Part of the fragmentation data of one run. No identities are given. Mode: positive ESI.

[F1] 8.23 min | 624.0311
```text
- (393.971, 5)
- (415.971, 4)
- (477.990, 7)
- (540.005, 15)
- (558.017, 6)
- (622.029, 100)
```

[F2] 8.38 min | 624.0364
```text
- (393.971, 4)
- (415.969, 4)
- (475.992, 5)
- (477.990, 6)
- (540.005, 15)
- (558.017, 6)
- (622.028, 100)
- (624.031, 5)
```

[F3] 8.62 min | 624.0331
```text
- (393.972, 6)
- (455.987, 4)
- (475.996, 8)
- (477.988, 6)
- (540.005, 17)
- (558.015, 6)
- (622.029, 100)
```

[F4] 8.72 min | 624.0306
```text
- (393.967, 5)
- (477.992, 6)
- (540.003, 16)
- (558.015, 5)
- (622.031, 100)
```

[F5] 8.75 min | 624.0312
```text
- (393.970, 5)
- (455.990, 5)
- (475.993, 5)
- (477.988, 9)
- (540.005, 19)
- (558.015, 5)
- (622.029, 100)
```

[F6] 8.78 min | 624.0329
```text
- (477.988, 5)
- (540.006, 16)
- (558.015, 4)
- (622.029, 100)
```

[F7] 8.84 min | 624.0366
```text
- (477.995, 7)
- (540.007, 13)
- (558.016, 5)
- (622.031, 100)
```

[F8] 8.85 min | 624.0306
```text
- (393.971, 7)
- (455.989, 4)
- (477.989, 9)
- (540.008, 15)
- (558.020, 8)
- (622.030, 100)
- (624.028, 5)
```

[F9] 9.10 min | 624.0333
```text
- (393.972, 5)
- (475.993, 5)
- (477.990, 7)
- (540.008, 16)
- (558.012, 7)
- (622.028, 100)
```

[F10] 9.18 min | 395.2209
```text
- (116.972, 34)
- (130.999, 37)
- (140.000, 34)
- (145.015, 60)
- (158.994, 72)
- (160.990, 31)
- (170.995, 35)
- (173.009, 86)
- (174.989, 63)
- (176.991, 46)
- (184.985, 52)
- (189.005, 100)
- (199.003, 35)
- (331.176, 38)
```

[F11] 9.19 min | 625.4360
```text
- (393.973, 8)
- (413.969, 4)
- (475.990, 5)
- (477.991, 8)
- (540.010, 22)
- (541.010, 6)
- (558.019, 5)
- (622.031, 100)
- (623.033, 40)
```

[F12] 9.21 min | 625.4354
```text
- (184.017, 4)
- (310.162, 6)
- (331.952, 5)
- (393.966, 7)
- (477.988, 12)
- (478.975, 5)
- (540.005, 17)
- (541.007, 6)
- (558.018, 8)
- (559.023, 4)
- (622.030, 100)
- (623.032, 51)
```

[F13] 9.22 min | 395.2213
```text
- (116.971, 39)
- (130.997, 38)
- (158.995, 50)
- (170.997, 42)
- (173.011, 48)
- (174.990, 100)
- (176.986, 38)
- (184.989, 47)
- (185.006, 37)
- (187.027, 33)
- (189.005, 46)
- (198.998, 31)
- (209.081, 32)
- (313.167, 38)
```

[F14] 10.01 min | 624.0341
```text
- (413.973, 4)
- (477.993, 6)
- (540.005, 14)
- (558.021, 4)
- (622.030, 100)
```

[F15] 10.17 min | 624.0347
```text
- (477.991, 6)
- (540.007, 12)
- (558.015, 6)
- (622.029, 100)
```

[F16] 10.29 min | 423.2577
```text
- (145.017, 37)
- (158.998, 51)
- (167.039, 39)
- (170.997, 100)
- (173.014, 70)
- (174.994, 83)
- (184.989, 42)
- (185.015, 68)
- (189.009, 77)
- (195.073, 48)
- (199.003, 42)
- (199.034, 37)
- (341.205, 37)
- (359.219, 47)
```

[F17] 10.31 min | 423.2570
```text
- (131.001, 46)
- (158.996, 61)
- (170.999, 58)
- (173.013, 86)
- (174.992, 86)
- (176.992, 45)
- (184.989, 49)
- (185.012, 100)
- (189.007, 98)
- (195.072, 56)
- (199.001, 55)
- (255.092, 37)
- (341.202, 46)
- (359.211, 46)
```

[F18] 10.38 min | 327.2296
```text
- (75.972, 17)
- (89.899, 21)
- (139.115, 25)
- (148.084, 17)
- (149.131, 22)
- (187.168, 27)
- (212.884, 18)
- (215.891, 18)
- (230.864, 31)
- (233.899, 19)
- (238.876, 31)
- (285.279, 73)
- (286.285, 32)
- (327.229, 100)
```

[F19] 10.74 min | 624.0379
```text
- (455.989, 4)
- (477.993, 8)
- (540.006, 16)
- (558.019, 5)
- (622.029, 100)
- (624.031, 4)
```

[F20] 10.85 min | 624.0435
```text
- (393.982, 6)
- (477.999, 7)
- (540.022, 11)
- (558.031, 7)
- (622.045, 100)
```

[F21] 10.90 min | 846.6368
```text
- (119.965, 10)
- (121.097, 10)
- (135.120, 12)
- (266.257, 11)
- (295.221, 10)
- (305.329, 10)
- (339.303, 10)
- (352.290, 10)
- (609.510, 11)
- (659.617, 14)
- (660.621, 14)
- (661.619, 100)
- (662.634, 37)
- (663.636, 12)
```

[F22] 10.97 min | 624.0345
```text
- (393.977, 5)
- (455.989, 5)
- (477.988, 7)
- (540.005, 15)
- (558.016, 10)
- (622.031, 100)
```

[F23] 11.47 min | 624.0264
```text
- (393.968, 4)
- (415.968, 4)
- (475.983, 5)
- (477.988, 8)
- (539.998, 15)
- (541.008, 5)
- (558.010, 5)
- (622.023, 100)
- (624.029, 4)
```

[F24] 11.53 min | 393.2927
```text
- (149.021, 100)
- (150.023, 11)
- (159.004, 7)
- (159.085, 6)
- (167.033, 7)
- (170.996, 15)
- (173.006, 7)
- (174.988, 20)
- (184.982, 8)
- (221.083, 7)
- (235.900, 7)
- (253.114, 7)
- (301.138, 8)
- (313.163, 8)
```

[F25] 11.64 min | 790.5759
```text
- (95.087, 6)
- (151.148, 7)
- (184.077, 7)
- (185.071, 5)
- (267.275, 8)
- (339.294, 5)
- (341.314, 14)
- (352.289, 18)
- (353.285, 6)
- (603.558, 6)
- (605.559, 100)
- (605.654, 7)
- (606.566, 46)
- (607.571, 13)
```

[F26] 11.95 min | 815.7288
```text
- (165.169, 7)
- (183.218, 7)
- (184.080, 100)
- (185.080, 14)
- (208.004, 24)
- (209.018, 8)
- (265.276, 8)
- (369.377, 7)
- (407.219, 8)
- (631.589, 14)
- (632.605, 8)
- (633.608, 24)
- (634.606, 18)
- (760.468, 7)
```

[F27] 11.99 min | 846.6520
```text
- (155.015, 27)
- (184.080, 37)
- (265.263, 15)
- (321.323, 22)
- (339.304, 22)
- (352.298, 45)
- (373.219, 14)
- (605.580, 18)
- (658.630, 18)
- (659.626, 27)
- (660.638, 30)
- (661.633, 100)
- (662.640, 35)
- (663.641, 32)
```

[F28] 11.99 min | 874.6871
```text
- (123.119, 21)
- (184.077, 18)
- (283.040, 12)
- (327.278, 12)
- (408.239, 13)
- (425.413, 17)
- (562.422, 14)
- (597.434, 13)
- (687.655, 28)
- (687.667, 26)
- (688.656, 22)
- (689.672, 100)
- (690.674, 42)
- (691.678, 22)
```

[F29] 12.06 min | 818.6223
```text
- (105.081, 7)
- (168.043, 8)
- (184.081, 100)
- (186.082, 10)
- (264.281, 9)
- (274.093, 8)
- (339.297, 8)
- (352.305, 9)
- (575.245, 7)
- (605.569, 7)
- (631.588, 12)
- (632.592, 11)
- (633.605, 38)
- (634.609, 22)
```

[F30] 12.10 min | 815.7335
```text
- (120.969, 6)
- (142.044, 5)
- (184.080, 100)
- (185.089, 8)
- (186.082, 5)
- (190.909, 5)
- (208.008, 15)
- (339.312, 8)
- (341.318, 6)
- (628.557, 6)
- (630.559, 5)
- (631.605, 16)
- (633.604, 24)
- (634.612, 9)
```

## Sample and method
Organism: Homo sapiens
Mass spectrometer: maXis
Study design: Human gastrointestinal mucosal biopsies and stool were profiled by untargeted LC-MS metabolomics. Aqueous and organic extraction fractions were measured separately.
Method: organic extract, maXis
Material: internal standard mix
Run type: standard
Data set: Human dataset
